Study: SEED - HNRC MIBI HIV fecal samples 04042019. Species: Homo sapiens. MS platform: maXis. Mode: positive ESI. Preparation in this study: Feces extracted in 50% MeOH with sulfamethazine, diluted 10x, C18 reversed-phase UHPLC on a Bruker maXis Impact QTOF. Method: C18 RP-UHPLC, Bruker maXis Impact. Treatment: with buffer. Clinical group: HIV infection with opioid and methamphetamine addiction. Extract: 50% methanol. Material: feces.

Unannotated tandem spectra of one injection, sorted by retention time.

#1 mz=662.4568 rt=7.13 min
87.046,1000
88.049,72
89.062,58
119.086,17
121.067,144
122.070,22
131.073,100
133.088,94
135.081,23
147.083,156
149.098,63
163.114,16
165.093,177
167.111,20
175.099,62
177.117,42
191.109,47
209.120,81
211.137,18
219.126,169
220.128,35
231.178,23
233.193,562
234.196,86
235.134,16
253.147,23
255.162,18
259.210,47
263.153,37
277.220,702
278.223,143
303.233,23
321.247,77
533.298,34
645.432,33
662.456,815

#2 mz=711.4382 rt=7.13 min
87.046,12
233.193,6
277.219,5
708.489,13
711.439,1000

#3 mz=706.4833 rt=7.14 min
87.046,943
88.050,58
89.059,38
113.134,22
117.093,19
119.052,19
121.067,149
131.073,133
133.088,107
147.083,154
148.085,22
149.100,41
165.094,226
167.109,40
175.098,82
177.117,32
191.111,57
193.126,24
209.121,88
211.135,30
219.126,212
220.128,28
231.180,29
233.194,557
234.198,118
259.209,58
263.151,40
275.243,44
277.221,687
278.224,156
303.236,36
307.178,19
321.247,97
577.328,36
690.464,29
706.482,1000

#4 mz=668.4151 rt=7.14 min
667.412,1000
668.415,356

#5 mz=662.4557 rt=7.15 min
87.046,1000
88.050,62
89.061,60
121.067,178
131.073,98
133.088,74
147.083,120
149.098,51
163.115,25
165.094,193
166.097,21
167.109,27
175.098,50
177.117,52
191.111,25
193.126,18
207.141,18
209.120,59
211.136,33
219.125,150
233.194,538
234.197,79
235.136,17
247.209,23
253.147,18
259.210,48
263.154,22
275.242,21
277.220,597
278.223,114
303.238,32
321.247,66
322.251,21
533.302,22
645.428,26
662.455,665

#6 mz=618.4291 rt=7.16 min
87.046,1000
88.049,36
89.062,50
121.067,151
131.072,108
133.088,105
147.082,119
149.099,46
165.093,192
166.097,26
175.100,45
177.117,39
191.109,35
209.121,79
219.126,154
233.193,523
234.197,81
235.136,25
259.210,61
263.154,30
277.220,702
278.223,151
303.233,33
321.247,81
331.956,27
393.976,68
415.979,41
455.994,58
457.991,24
476.006,69
477.996,84
489.277,37
540.013,305
558.024,75
601.402,35
618.428,656

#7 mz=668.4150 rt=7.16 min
667.412,1000
668.415,356

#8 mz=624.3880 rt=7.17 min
331.959,13
351.965,10
393.975,21
413.982,15
415.976,12
455.994,19
476.000,16
477.996,44
540.012,111
541.016,17
558.026,34
622.036,1000
624.388,648

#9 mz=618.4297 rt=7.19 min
87.046,1000
88.050,52
89.063,60
121.066,151
131.072,100
133.088,89
147.082,117
165.094,205
166.095,36
175.100,46
177.117,33
191.110,45
209.118,79
211.137,31
219.126,122
233.193,518
234.196,86
259.209,40
277.220,617
278.223,133
287.952,36
321.246,89
331.956,57
351.963,45
393.976,118
413.983,99
415.976,77
455.995,109
457.992,29
476.002,119
477.995,209
540.012,543
541.020,41
558.024,173
603.418,34
618.430,566

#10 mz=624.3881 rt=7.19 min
331.960,11
393.977,20
413.982,15
415.978,12
455.996,17
476.000,23
477.995,41
540.013,102
541.015,12
558.024,35
622.037,1000
624.388,216

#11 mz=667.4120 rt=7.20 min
87.046,6
89.062,6
133.088,14
149.097,6
165.094,11
177.115,15
221.140,9
233.193,12
234.200,5
277.221,21
278.223,13
340.297,6
343.226,11
648.450,8
664.462,16
665.429,10
665.477,9
667.413,1000

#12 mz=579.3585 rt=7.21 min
277.221,9
579.358,1000

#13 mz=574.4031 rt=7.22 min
87.046,1000
88.050,66
89.063,76
93.073,27
121.067,162
131.073,44
132.074,19
133.087,112
135.080,22
147.083,108
149.099,32
163.117,29
165.093,251
166.098,18
175.101,26
177.115,28
209.119,68
211.135,22
219.124,55
233.192,449
234.197,88
259.210,27
263.153,18
275.209,26
277.220,541
278.224,88
321.245,58
343.224,36
403.240,31
445.253,20
447.256,20
515.370,22
559.383,27
571.352,29
572.342,23
574.403,403

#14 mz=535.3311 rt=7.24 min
423.205,7
535.331,1000

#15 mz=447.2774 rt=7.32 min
153.054,6
163.119,5
165.091,11
169.052,6
184.076,7
213.078,6
254.291,6
296.311,15
335.150,28
369.306,6
375.185,7
444.322,6
447.277,1000

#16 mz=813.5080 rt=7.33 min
101.062,24
102.065,5
133.089,7
165.095,7
193.089,12
219.107,5
233.196,6
234.196,9
277.221,11
278.224,5
809.549,13
810.563,15
811.588,8
813.507,1000

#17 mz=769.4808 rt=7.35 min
101.062,14
193.090,8
278.227,5
766.533,12
769.480,1000

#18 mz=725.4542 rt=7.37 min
101.062,24
193.090,7
278.224,6
722.500,12
725.454,1000

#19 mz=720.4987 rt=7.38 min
89.062,15
101.062,1000
102.065,71
103.066,18
121.066,45
133.089,58
145.088,68
147.082,40
149.100,26
165.094,82
167.107,14
175.099,13
177.122,14
189.112,21
191.109,14
193.089,30
209.122,36
231.184,10
233.142,65
233.193,243
234.141,19
234.198,40
235.138,11
253.149,11
259.209,32
268.303,11
277.219,359
278.223,52
303.234,17
321.248,24
322.253,22
703.464,25
704.454,11
720.497,538

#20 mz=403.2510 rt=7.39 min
129.020,83
185.084,61
293.143,56
403.251,1000

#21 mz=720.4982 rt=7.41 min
89.061,86
101.062,1000
102.064,102
121.069,118
133.089,134
145.084,86
147.083,54
165.091,127
175.103,56
177.118,62
189.117,56
193.085,56
233.140,69
233.194,245
268.309,64
277.219,628
278.221,90
637.439,47
647.441,63
720.498,681

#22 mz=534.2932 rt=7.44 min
89.059,11
133.106,10
139.009,14
177.131,12
233.192,16
277.221,31
363.183,9
475.311,55
476.319,18
515.371,10
531.390,68
532.387,34
534.293,1000

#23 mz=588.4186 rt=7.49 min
87.047,16
89.062,18
101.062,1000
102.067,67
121.066,69
128.955,17
133.089,25
145.088,37
147.083,43
165.093,65
175.114,19
177.113,24
209.118,32
221.157,23
233.141,45
233.191,193
234.193,65
235.142,18
277.167,15
277.221,197
278.224,25
321.247,32
355.223,17
459.268,15
553.362,19
558.026,31
588.418,202

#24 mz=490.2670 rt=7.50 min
109.104,48
111.084,52
115.080,46
133.093,73
142.063,81
153.106,47
243.126,51
277.222,61
431.274,79
487.367,165
488.359,67
490.264,1000

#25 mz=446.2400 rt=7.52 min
121.070,61
165.094,65
177.094,87
315.186,65
334.114,55
387.253,69
443.336,103
446.239,1000

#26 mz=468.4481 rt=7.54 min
85.066,27
102.094,69
177.112,38
311.298,509
312.300,148
328.324,125
329.329,54
368.356,1000
369.358,156
370.365,43
431.318,33
450.448,29
468.446,606

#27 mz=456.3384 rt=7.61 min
95.088,111
101.062,1000
130.069,197
144.084,237
165.096,105
168.082,521
277.219,103
310.326,280
382.354,285
392.333,160
436.322,107
437.332,118
438.342,896
439.346,317
440.351,165

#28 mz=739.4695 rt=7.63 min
115.078,15
116.081,20
128.955,12
129.107,11
361.240,18
426.238,12
736.420,12
737.439,16
739.471,1000

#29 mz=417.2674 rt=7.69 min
165.093,54
295.198,71
361.242,111
415.262,91
415.764,70
417.266,1000

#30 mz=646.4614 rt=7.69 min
71.051,20
115.077,1000
116.081,74
121.065,63
133.089,29
147.084,61
165.091,50
209.121,36
233.193,164
247.159,31
277.217,167
321.251,30
643.418,54
643.917,27
644.014,24
644.413,26
646.460,283

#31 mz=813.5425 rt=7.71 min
133.088,16
550.526,10
552.543,11
809.577,7
810.573,28
811.532,7
811.574,9
813.544,1000

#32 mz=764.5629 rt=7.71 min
87.046,55
89.062,388
121.068,106
133.088,1000
147.082,107
165.093,157
175.098,100
177.115,434
191.109,58
209.121,221
221.149,226
233.192,138
253.146,55
259.209,169
265.171,100
277.219,175
287.241,61
289.255,116
290.260,66
297.167,56
309.195,95
321.250,67
333.283,457
334.288,92
353.228,60
397.254,74
579.350,81
635.411,193
636.416,87
691.470,151
692.472,114
693.482,56
747.532,182
748.534,97
749.545,61
764.561,771

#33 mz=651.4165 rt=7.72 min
115.078,21
277.218,31
648.447,32
648.507,20
649.461,29
651.417,1000

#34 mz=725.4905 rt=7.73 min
89.062,5
712.594,6
722.532,6
725.490,1000

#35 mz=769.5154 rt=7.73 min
766.547,13
767.509,7
769.518,1000

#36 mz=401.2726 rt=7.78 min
113.062,101
133.986,51
161.137,51
281.192,54
299.190,126
401.271,1000

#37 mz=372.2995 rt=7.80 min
70.066,71
87.028,117
88.030,55
128.953,76
240.272,1000
241.276,262
294.329,62
295.197,58

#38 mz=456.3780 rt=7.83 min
85.030,51
89.064,44
121.067,458
122.070,55
127.041,45
133.087,156
142.064,65
147.084,48
165.094,482
166.101,92
177.116,135
209.122,105
227.132,79
271.159,1000
272.162,136
293.146,87
348.209,47
352.311,45
383.283,44
405.267,165

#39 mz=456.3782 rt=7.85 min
115.078,138
121.066,504
133.089,155
149.101,203
155.074,129
165.097,383
171.065,149
183.108,95
209.121,163
271.159,1000
272.163,266
293.144,121
333.170,128
383.287,102

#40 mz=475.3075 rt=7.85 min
95.050,12
151.079,24
168.081,13
251.052,222
252.055,22
269.140,11
307.117,129
308.118,31
363.178,168
364.183,39
473.291,12
473.360,18
475.312,1000
